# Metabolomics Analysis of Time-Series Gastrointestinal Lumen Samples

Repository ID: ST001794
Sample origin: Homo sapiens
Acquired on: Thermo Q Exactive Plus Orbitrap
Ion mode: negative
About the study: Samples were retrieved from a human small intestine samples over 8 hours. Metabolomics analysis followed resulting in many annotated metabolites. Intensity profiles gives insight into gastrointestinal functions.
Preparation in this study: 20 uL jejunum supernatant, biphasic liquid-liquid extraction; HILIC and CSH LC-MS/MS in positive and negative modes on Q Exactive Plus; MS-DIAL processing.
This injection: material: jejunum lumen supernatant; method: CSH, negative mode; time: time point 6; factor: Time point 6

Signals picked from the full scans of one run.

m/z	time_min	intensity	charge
316.9833	10.12	2.4e5	-
141.0088	10.12	2.1e5	-
192.9573	10.12	1.6e5	-
434.9798	10.12	1.2e5	-
363.2562	10.12	1.1e5	-
256.9562	10.12	7.8e4	-
274.9709	10.12	7.7e4	-
286.1108	10.13	1.6e5	-
455.2491	10.13	6.4e4	-
116.0239	10.13	6.3e4	-
211.2261	10.14	3.0e5	-
212.9267	10.14	2.9e5	-
210.9307	10.14	1.4e5	-
211.0661	10.14	6.3e4	-
522.9997	10.15	1.6e5	-
388.0286	10.15	1.2e5	-
232.9644	10.15	6.7e4	-
142.0395	10.15	6.4e4	-
472.8823	10.15	6.3e4	-
412.9166	10.16	1.9e5	-
173.1168	10.16	6.5e4	-
140.9843	10.17	2.9e5	-
256.0820	10.17	1.3e5	-
156.9424	10.17	1.1e5	-
213.0150	10.17	9.3e4	-
325.1834	10.19	1.9e5	-
412.9655	10.19	1.4e5	-
277.0275	10.19	1.1e5	-
176.9824	10.20	2.4e5	-
137.0259	10.20	1.9e5	-
270.9744	10.20	1.3e5	-
383.1736	10.20	7.5e4	-
224.0222	10.20	1.9e5	-
336.9087	10.20	1.6e5	-
486.8985	10.20	1.3e5	-
482.3322	10.20	1.3e5	-
409.2436	10.20	1.2e5	-
166.9925	10.20	7.6e4	-
226.0535	10.21	6.8e4	-
314.9679	10.21	6.3e4	-
159.1013	10.22	8.1e4	-
306.9548	10.22	7.4e4	-
394.2618	10.23	6.7e4	-
188.9704	10.24	1.6e5	-
382.9550	10.24	7.7e4	-
302.0877	10.24	6.8e4	-
297.1521	10.25	1.4e5	-
370.8675	10.25	1.3e5	-
396.9704	10.25	1.0e5	-
158.9703	10.25	8.0e4	-
455.2491	10.25	7.0e4	-
232.1694	10.25	6.7e4	-
217.0076	10.26	7.5e4	-
125.0416	10.26	6.5e4	-
245.0672	10.26	6.3e4	-
135.0343	10.26	2.4e5	-
137.0259	10.26	2.2e5	-
141.0460	10.27	2.9e5	-
141.0080	10.27	1.8e5	-
292.0100	10.27	1.6e5	-
359.9975	10.27	6.9e4	-
232.9783	10.28	1.3e5	-
577.4132	10.28	1.5e5	-
196.0238	10.28	1.3e5	-
465.3246	10.28	6.9e4	-
218.9625	10.28	6.6e4	-
334.9495	10.30	1.4e5	-
359.0303	10.30	7.1e4	-
217.0075	10.30	7.0e4	-
233.1541	10.30	6.8e4	-
211.2255	10.30	2.9e5	-
137.0260	10.30	2.5e5	-
212.0481	10.30	1.7e5	-
212.9268	10.31	3.2e5	-
135.0343	10.31	2.6e5	-
141.0219	10.31	2.2e5	-
448.9952	10.31	1.6e5	-
486.8990	10.31	1.2e5	-
194.9383	10.31	7.5e4	-
300.0086	10.31	7.5e4	-
405.3029	10.32	1.2e5	-
246.9802	10.32	8.1e4	-
129.0542	10.32	7.8e4	-
337.2351	10.32	7.5e4	-
439.2822	10.33	1.4e5	-
220.0191	10.33	7.6e4	-
819.6368	10.33	1.9e5	-
347.0103	10.33	1.4e5	-
370.2428	10.33	1.3e5	-
215.0811	10.33	7.0e4	-
212.1208	10.33	6.6e4	-
494.9680	10.34	6.6e4	-
482.3318	10.34	6.3e4	-
212.0961	10.35	3.8e5	-
212.0482	10.35	2.6e5	-
212.1027	10.35	1.9e5	-
220.9949	10.35	1.5e5	-
404.8963	10.35	6.5e4	-
118.0283	10.35	2.2e5	-
181.0080	10.35	1.6e5	-
418.9661	10.35	1.3e5	-
135.0344	10.36	2.6e5	-
213.1363	10.36	1.5e5	-
160.9723	10.36	6.8e4	-
280.9776	10.37	1.5e5	-
116.9708	10.38	4.3e5	-
497.0008	10.38	1.5e5	-
416.9526	10.38	1.4e5	-
619.4600	10.38	1.2e5	-
215.0805	10.38	6.6e4	-
211.2262	10.39	2.5e5	-
430.9677	10.39	1.5e5	-
212.0480	10.41	1.3e5	-
212.0417	10.41	8.3e4	-
226.0535	10.41	6.2e4	-
135.0344	10.41	2.5e5	-
394.2869	10.41	1.4e5	-
146.0233	10.42	1.2e5	-
463.0111	10.43	1.6e5	-
334.1059	10.43	7.6e4	-
363.2562	10.43	6.7e4	-
274.1804	10.44	6.5e4	-
414.9974	10.45	1.3e5	-
316.9834	10.46	2.3e5	-
374.0128	10.46	1.9e5	-
213.0202	10.46	1.6e5	-
166.9823	10.46	7.2e4	-
211.2273	10.47	2.4e5	-
137.0260	10.47	2.3e5	-
226.0534	10.47	1.4e5	-
394.2615	10.47	7.2e4	-
212.0960	10.47	2.8e5	-
396.9294	10.47	1.9e5	-
240.9445	10.47	1.8e5	-
382.9141	10.47	1.2e5	-
391.2723	10.47	8.1e4	-
213.0891	10.48	1.8e5	-
256.9563	10.48	7.8e4	-
302.0875	10.49	1.5e5	-
359.0302	10.49	1.4e5	-
434.9797	10.49	1.4e5	-
135.0343	10.50	2.9e5	-
141.0218	10.50	2.2e5	-
159.1011	10.50	1.3e5	-
157.0105	10.50	1.3e5	-
382.9550	10.50	6.7e4	-
141.0457	10.51	2.7e5	-
370.2426	10.51	1.4e5	-
141.0231	10.52	1.2e5	-
235.9723	10.52	6.8e4	-
256.2354	10.52	1.8e5	-
235.9786	10.52	6.4e4	-
507.3730	10.53	2.3e5	-
409.2900	10.53	6.8e4	-
137.0259	10.54	1.9e5	-
156.9796	10.54	1.6e5	-
383.1734	10.54	1.5e5	-
409.2438	10.54	1.4e5	-
215.0811	10.54	7.3e4	-
297.9969	10.54	7.2e4	-
465.3244	10.54	1.4e5	-
404.9503	10.54	1.3e5	-
306.9546	10.54	7.7e4	-
430.9679	10.54	7.5e4	-
445.3528	10.54	7.4e4	-
272.0950	10.54	7.2e4	-
255.1529	10.54	6.9e4	-
344.9294	10.55	2.3e5	-
891.6765	10.55	1.8e5	-
483.3263	10.55	1.7e5	-
705.5516	10.55	1.3e5	-
405.3028	10.55	7.5e4	-
404.8963	10.55	7.2e4	-
933.7250	10.55	6.3e4	-
394.2619	10.55	6.2e4	-
334.9496	10.56	1.9e5	-
388.0288	10.56	1.5e5	-
274.9709	10.56	1.2e5	-
142.0217	10.56	6.8e4	-
370.8674	10.56	6.7e4	-
212.0485	10.57	1.2e5	-
347.0104	10.57	1.1e5	-
126.9974	10.57	9.6e4	-
359.9973	10.57	7.0e4	-
482.3321	10.57	6.9e4	-
322.8930	10.57	6.6e4	-
337.2352	10.58	7.8e4	-
212.0127	10.58	3.4e5	-
330.9624	10.58	7.8e4	-
334.1058	10.59	6.5e4	-
140.9849	10.60	2.8e5	-
227.2007	10.60	1.3e5	-
409.2436	10.60	7.4e4	-
482.9846	10.61	1.6e5	-
270.9742	10.61	8.0e4	-
156.9424	10.61	7.9e4	-
211.2265	10.62	2.5e5	-
217.0380	10.62	7.2e4	-
274.1804	10.63	6.7e4	-
494.9683	10.63	6.7e4	-
